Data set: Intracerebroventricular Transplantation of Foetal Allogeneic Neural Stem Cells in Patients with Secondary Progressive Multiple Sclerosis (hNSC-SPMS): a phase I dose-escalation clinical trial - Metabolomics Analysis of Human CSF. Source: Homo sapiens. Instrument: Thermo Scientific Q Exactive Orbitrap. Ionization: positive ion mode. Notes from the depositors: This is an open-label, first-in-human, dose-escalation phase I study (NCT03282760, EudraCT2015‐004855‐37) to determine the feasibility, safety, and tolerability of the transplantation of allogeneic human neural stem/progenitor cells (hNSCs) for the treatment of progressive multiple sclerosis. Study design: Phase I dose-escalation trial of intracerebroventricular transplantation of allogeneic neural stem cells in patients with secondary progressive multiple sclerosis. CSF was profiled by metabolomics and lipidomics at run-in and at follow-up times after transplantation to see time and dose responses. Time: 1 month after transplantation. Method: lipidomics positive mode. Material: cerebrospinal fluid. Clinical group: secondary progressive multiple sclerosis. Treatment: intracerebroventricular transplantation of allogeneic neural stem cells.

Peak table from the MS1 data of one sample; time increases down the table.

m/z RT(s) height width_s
345.0672 72 1.2e5 6
193.0161 72 1.1e5 5
291.0377 72 1.0e5 7
308.1165 72 1.0e5 7
171.0314 72 9.9e4 6
208.0397 72 9.3e4 7
333.0847 72 9.2e4 7
327.2527 72 8.8e4 23
438.6136 72 8.7e4 7
234.0068 72 8.3e4 5
185.0857 72 8.3e4 85
247.0119 72 8.1e4 6
273.0447 72 7.2e4 6
327.1469 72 6.6e4 7
176.9849 72 6.3e4 6
383.0467 72 6.2e4 49
298.2742 72 5.6e4 10
154.0974 72 5.0e4 61
328.0905 72 3.9e4 40
435.0549 74 2.9e5 6
544.3393 74 1.8e5 7
455.2533 74 1.6e5 6
473.0810 74 1.5e5 4
382.0441 74 1.3e5 5
669.2206 74 1.3e5 59
533.1379 74 1.3e5 4
361.0074 74 1.3e5 5
397.2004 74 9.8e4 7
479.3194 74 8.0e4 20
374.0796 74 6.5e4 13
320.2560 74 6.1e4 14
632.1904 74 5.9e4 62
140.9856 74 5.8e4 75
558.1709 74 5.5e4 61
377.1958 74 5.0e4 36
366.2999 74 4.8e4 27
485.2728 74 3.6e4 29
373.2946 75 2.5e5 9
140.0018 75 2.0e5 96
411.2503 75 1.8e5 9
431.3476 75 1.5e5 6
397.2925 75 1.2e5 13
358.3028 75 4.9e4 11
170.1174 76 1.5e5 108
390.3209 76 1.5e5 10
411.0097 76 5.9e4 14
299.2578 76 5.1e4 25
597.2003 76 4.9e4 55
286.0783 76 4.4e4 14
327.0947 76 4.0e4 41
288.9919 76 3.4e4 13
241.0858 77 2.3e5 85
185.0822 77 2.2e5 94
200.9965 77 6.6e4 50
330.0086 77 4.6e4 14
206.1751 77 3.1e4 11
161.0658 79 1.7e5 126
389.0156 79 7.2e4 16
177.0434 79 7.1e4 58
249.1846 79 6.5e4 9
269.2472 79 5.9e4 18
250.1775 79 4.8e4 15
521.1366 79 3.5e4 15
186.0793 80 2.8e5 105
335.1252 80 1.1e5 9
251.1637 80 8.4e4 34
328.3209 80 7.7e4 8
313.1433 80 7.3e4 24
249.0015 80 5.4e4 14
230.2476 80 4.7e4 21
486.0946 81 1.1e5 8
367.0701 81 8.2e4 51
322.9896 81 4.7e4 51
390.2975 81 4.2e4 10
204.9934 81 3.4e4 13
182.0317 81 3.4e4 5
201.0970 81 3.3e4 9
368.3158 81 3.2e4 10
179.0763 81 3.0e4 11
486.9955 81 2.4e4 6
314.3413 83 9.5e4 9
200.2009 83 7.6e4 9
546.3553 83 7.1e4 5
279.2317 83 5.4e4 46
262.1496 83 4.8e4 52
318.2403 83 4.7e4 11
243.1189 83 4.4e4 14
426.3686 83 4.3e4 15
461.2893 83 4.0e4 27
468.3893 83 3.4e4 5
354.3109 83 3.2e4 5
267.1714 83 3.2e4 5
319.0551 83 2.4e4 8
149.0233 84 1.7e5 21
518.3216 84 1.4e5 5
301.1406 84 1.3e5 11
296.2584 84 8.8e4 19
205.0859 84 7.8e4 24
209.0809 84 6.2e4 14
228.2321 84 5.5e4 14
303.0772 84 4.9e4 16
390.0166 84 2.8e4 6
245.1409 85 1.6e5 82
596.2021 85 6.1e4 58
350.3053 85 5.8e4 25
346.1258 85 4.4e4 40
418.2219 85 3.3e4 9
539.1283 86 1.1e5 5
278.2477 86 4.7e4 13
449.0965 86 3.9e4 6
561.1101 88 2.1e5 8
597.1806 88 1.7e5 7
487.0929 88 1.4e5 10
577.0840 88 1.2e5 5
522.1182 88 1.1e5 5
465.1096 88 8.4e4 6
523.1159 88 8.3e4 5
503.0657 88 5.4e4 8
203.0876 88 3.8e4 13
385.2431 89 2.1e5 5
422.1327 89 2.1e5 5
442.3633 89 5.4e4 13
419.2619 89 5.0e4 36
671.2177 89 4.6e4 56
392.2873 89 4.4e4 34
218.1064 89 3.7e4 18
204.1165 89 3.5e4 14
209.1281 89 3.0e4 15
405.1063 90 3.3e5 6
618.1005 90 1.9e5 7
434.1383 90 1.2e5 5
297.2033 90 1.0e5 4
265.1680 90 5.7e4 19
357.2997 91 3.0e5 13
632.1522 91 1.9e5 7
339.2889 91 1.6e5 16
397.2925 91 1.1e5 13
348.2889 91 6.9e4 17
146.1175 91 5.3e4 65
523.0682 93 1.7e5 6
269.9776 93 1.2e5 7
325.0226 93 8.5e4 17
201.0628 93 5.8e4 52
194.0299 94 3.2e5 6
193.0502 94 3.2e5 6
243.0709 94 3.0e5 5
242.0728 94 2.9e5 6
133.0132 94 2.8e5 7
192.9795 94 2.8e5 8
230.9980 94 2.8e5 8
357.0500 94 2.8e5 12
170.0341 94 2.6e5 7
254.0140 94 2.6e5 6
177.1255 94 2.5e5 6
308.0254 94 2.4e5 7
253.0162 94 2.3e5 6
546.1213 94 2.2e5 5
270.0677 94 2.1e5 8
290.0581 94 2.0e5 6
359.0627 94 2.0e5 10
235.1178 94 2.0e5 7
289.0758 94 2.0e5 10
125.1004 94 1.9e5 7
208.0396 94 1.8e5 7
134.6396 94 1.8e5 10
253.9963 94 1.7e5 6
345.1018 94 1.7e5 9
558.1338 94 1.7e5 5
248.9878 94 1.7e5 4
345.0670 94 1.6e5 7
271.0656 94 1.6e5 7
418.1244 94 1.6e5 11
438.6138 94 1.4e5 6
295.1752 94 1.3e5 11
178.4753 94 1.3e5 6
327.0561 94 1.1e5 8
147.0624 94 1.1e5 5
291.0379 94 1.1e5 8
339.0377 94 9.8e4 8
538.1980 94 9.8e4 6
272.0474 94 9.7e4 6
329.0353 94 9.2e4 13
176.9849 94 9.1e4 6
308.1161 94 9.0e4 12
437.1664 94 8.9e4 15
203.0764 94 8.8e4 56
375.3088 94 8.6e4 8
417.0330 94 8.3e4 10
255.1253 94 8.1e4 11
330.1270 94 7.1e4 17
324.9856 94 7.0e4 7
536.2196 94 6.8e4 15
128.1070 94 6.5e4 37
268.0886 95 1.9e5 7
255.1076 95 1.8e5 13
374.3017 95 1.6e5 10
487.0794 95 1.4e5 5
339.0927 95 1.4e5 6
291.0555 95 1.4e5 6
267.9975 95 1.4e5 6
344.0876 95 1.2e5 10
286.0089 95 1.1e5 7
195.0679 95 1.0e5 6
206.0439 95 1.0e5 6
263.1337 95 8.0e4 72
177.1016 95 7.5e4 6
419.0852 95 7.2e4 12
139.9878 95 7.1e4 38
345.0850 95 5.7e4 8
544.3388 96 2.9e5 5
410.3738 96 2.4e5 8
263.2368 96 1.6e5 12
265.0176 96 1.2e5 10
435.1347 96 9.0e4 13
358.3026 96 7.7e4 13
326.9651 96 7.7e4 11
273.0446 96 5.9e4 8
449.0784 97 3.3e5 6
373.2943 97 3.2e5 7
361.0071 97 2.0e5 10
382.0439 97 1.8e5 10
448.1847 97 1.7e5 5
435.0546 97 1.6e5 11
238.0780 97 1.5e5 5
401.0752 97 1.4e5 13
411.2503 97 1.4e5 13
533.1389 97 1.4e5 6
239.0759 97 1.1e5 5
433.0633 97 1.1e5 18
466.1042 97 1.0e5 6
298.2738 97 7.4e4 12
333.0849 97 6.4e4 11
419.2617 97 6.1e4 11
589.3265 99 3.0e5 5
531.2737 99 2.0e5 5
390.3207 99 1.6e5 12
431.3474 99 1.6e5 15
191.1064 99 1.2e5 50
471.0600 99 9.6e4 7
169.1698 99 6.1e4 49
489.0577 99 5.9e4 11
403.2324 100 6.8e4 20
332.3309 100 6.3e4 10
342.0718 100 5.6e4 9
200.9964 101 6.3e4 16
479.3194 101 5.6e4 12
146.1174 101 4.8e4 11
338.3412 101 4.6e4 7
387.3100 102 2.2e5 5
264.1718 102 6.9e4 47
226.1090 102 6.3e4 14
206.0773 102 5.1e4 10
670.2184 102 4.9e4 9
635.1285 104 2.1e5 6
595.1362 104 1.9e5 7
583.1541 104 1.1e5 5
613.1460 104 1.0e5 5
546.3540 104 9.4e4 10
344.9846 104 6.2e4 7
512.4154 104 4.8e4 6
447.0997 105 1.8e5 9
542.1028 105 1.0e5 6
299.2577 105 7.3e4 10
341.3052 105 6.9e4 10
297.2784 105 6.9e4 7
367.0700 105 6.2e4 7
314.3414 106 1.7e5 9
468.3893 106 7.1e4 9
177.0433 106 7.1e4 16
512.1836 106 7.0e4 6
206.0274 106 4.8e4 15
262.1496 106 4.8e4 6
361.1018 106 4.7e4 7
269.2471 106 4.5e4 6
283.2629 106 3.9e4 7
319.2993 107 1.0e5 15
228.2320 107 7.7e4 12
413.2751 109 3.1e5 5
248.9879 109 1.8e5 10
265.2522 109 1.3e5 6
171.1491 109 7.0e4 85
218.0699 109 6.5e4 15
269.2108 109 5.8e4 84
198.2043 109 5.7e4 12
228.1593 109 5.6e4 15
203.0875 109 4.7e4 14
346.1254 109 4.3e4 9
370.3567 110 2.2e5 4
600.1984 110 1.7e5 7
329.0354 110 1.3e5 13
354.2846 110 1.1e5 112
146.1538 110 5.6e4 9
279.2317 110 5.1e4 12
704.2112 111 1.5e5 38
392.2876 111 9.3e4 17
422.1335 112 2.4e5 9
632.1524 112 1.9e5 9
268.9966 112 1.1e5 21
168.1020 112 7.6e4 95
173.1285 112 7.6e4 118
279.1478 112 7.1e4 30
171.0138 113 2.8e5 7
230.9806 113 2.6e5 7
385.2429 113 2.1e5 10
192.9798 113 2.1e5 11
153.0033 113 1.8e5 10
303.2527 113 1.8e5 11
270.0681 113 1.8e5 11
374.3020 113 1.7e5 15
208.0398 113 1.3e5 15
194.0298 113 1.3e5 6
269.9775 113 1.3e5 10
143.0551 113 1.3e5 62
482.4042 113 1.2e5 16
290.0580 113 1.1e5 7
463.4106 113 1.0e5 9
253.9965 113 7.9e4 10
158.9724 113 6.0e4 88
158.1175 113 5.5e4 89
265.0888 115 3.3e5 12
243.0710 115 3.3e5 11
212.0806 115 3.2e5 7
230.0006 115 3.1e5 7
287.0966 115 3.1e5 7
252.1482 115 3.0e5 7
284.0291 115 2.9e5 10
133.0133 115 2.7e5 10
308.0255 115 2.5e5 10
174.0401 115 2.4e5 7
230.9981 115 2.4e5 8
152.0236 115 2.3e5 6
360.1180 115 2.2e5 12
265.0185 115 2.2e5 6
303.0550 115 2.1e5 7
177.1250 115 2.1e5 7
170.0341 115 2.0e5 6
289.0762 115 2.0e5 13
147.0624 115 1.9e5 13
134.6393 115 1.8e5 7
288.0789 115 1.8e5 12
345.0674 115 1.7e5 12
253.0166 115 1.7e5 6
252.0348 115 1.6e5 12
433.0839 115 1.6e5 12
345.1018 115 1.6e5 6
153.0207 115 1.6e5 6
272.0473 115 1.5e5 8
271.0657 115 1.4e5 15
254.0141 115 1.4e5 7
375.0767 115 1.3e5 18
361.1161 115 1.3e5 13
438.6139 115 1.2e5 5
178.4754 115 1.1e5 6
235.1177 115 1.0e5 6
324.9858 115 1.0e5 11
327.1470 115 1.0e5 21
286.0090 115 9.4e4 8
545.0796 115 9.0e4 7
194.0474 115 8.9e4 6
291.0558 115 8.7e4 10
438.3785 115 7.7e4 26
519.0509 115 7.7e4 6
221.0845 115 7.6e4 12
176.9847 115 6.3e4 7
522.2044 116 2.8e5 6
535.1994 116 2.5e5 4
239.0759 116 2.4e5 4
268.0890 116 1.3e5 11
295.1753 116 1.2e5 9
159.0327 116 1.2e5 36
239.1486 116 6.2e4 7
410.3742 117 2.6e5 9
709.1468 117 2.1e5 5
710.1480 117 1.7e5 5
561.0970 118 2.9e5 5
357.0491 118 2.6e5 11
547.1182 118 2.6e5 7
523.0690 118 2.2e5 6
419.0850 118 1.2e5 10
357.2998 118 9.6e4 6
360.0274 120 2.6e5 6
326.9654 120 2.5e5 6
449.0964 120 1.9e5 7
491.1252 120 1.9e5 7
263.2366 120 1.8e5 7
471.0602 120 1.6e5 7
607.1757 120 1.5e5 5
344.9766 120 1.5e5 4
507.1565 120 1.5e5 5
616.1210 120 1.4e5 5
433.0473 120 1.2e5 7
167.1541 120 6.9e4 7
425.1093 121 3.3e5 5
531.2742 121 2.1e5 6
595.1363 121 1.4e5 6
437.2718 122 7.5e4 11
140.9854 122 6.8e4 17
637.1457 123 3.2e5 4
269.9773 123 7.6e4 10
563.0894 124 1.5e5 5
